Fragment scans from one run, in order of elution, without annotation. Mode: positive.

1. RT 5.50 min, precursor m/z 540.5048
<peaks>
59.0633:22%
59.0730:5%
88.1151:4%
327.2018:11%
327.2196:4%
408.8774:10%
486.7596:16%
505.4704:3%
523.4031:35%
523.4789:5%
540.5052:100%
</peaks>

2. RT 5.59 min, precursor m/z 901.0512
<peaks>
717.4818:100%
718.4877:18%
841.4706:68%
842.4820:18%
901.0512:14%
</peaks>

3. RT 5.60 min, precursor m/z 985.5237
<peaks>
510.1950:2%
550.3100:2%
551.3336:2%
717.4667:1%
717.4920:2%
841.4755:11%
854.5513:3%
900.5261:30%
900.5944:2%
902.5480:2%
903.5469:6%
903.5894:1%
985.5361:100%
</peaks>

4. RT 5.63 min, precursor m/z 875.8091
<peaks>
184.0702:33%
185.0743:5%
503.1881:15%
504.1700:4%
690.6259:6%
690.6521:62%
788.5891:4%
788.6091:6%
854.5588:100%
855.5351:9%
855.5803:82%
856.5522:7%
856.5878:10%
</peaks>

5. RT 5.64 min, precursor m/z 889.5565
<peaks>
184.0735:11%
717.4867:13%
841.4720:13%
872.3789:4%
878.5637:100%
879.5673:9%
880.5699:10%
881.5734:10%
882.5761:6%
889.5525:23%
</peaks>

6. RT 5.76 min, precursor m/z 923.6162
<peaks>
532.4926:7%
533.5012:60%
651.5337:23%
695.5023:51%
836.5239:100%
</peaks>

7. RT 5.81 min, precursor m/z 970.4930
<peaks>
102.1286:3%
869.3697:10%
870.3678:3%
871.3730:14%
970.4843:100%
</peaks>

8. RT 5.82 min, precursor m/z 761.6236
<peaks>
184.0728:58%
185.0769:6%
703.5728:100%
</peaks>

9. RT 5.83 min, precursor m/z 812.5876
<peaks>
341.3057:15%
385.2746:4%
627.5327:100%
671.5014:47%
</peaks>

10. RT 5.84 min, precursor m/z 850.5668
<peaks>
184.0747:10%
343.1924:10%
459.2133:4%
651.5316:98%
695.5005:100%
763.4539:82%
792.5497:21%
</peaks>

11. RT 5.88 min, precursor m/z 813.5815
<peaks>
341.3060:7%
342.3092:6%
627.5340:14%
628.5372:100%
672.5065:16%
</peaks>

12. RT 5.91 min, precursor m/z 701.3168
<peaks>
184.0720:100%
184.0830:30%
683.5507:38%
684.4458:10%
</peaks>

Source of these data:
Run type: pooled QC
Data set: Metabolomics Workbench ST000672 - GNPS - Diabetic Microvascular Plasma/Tissue Comparison (part II)
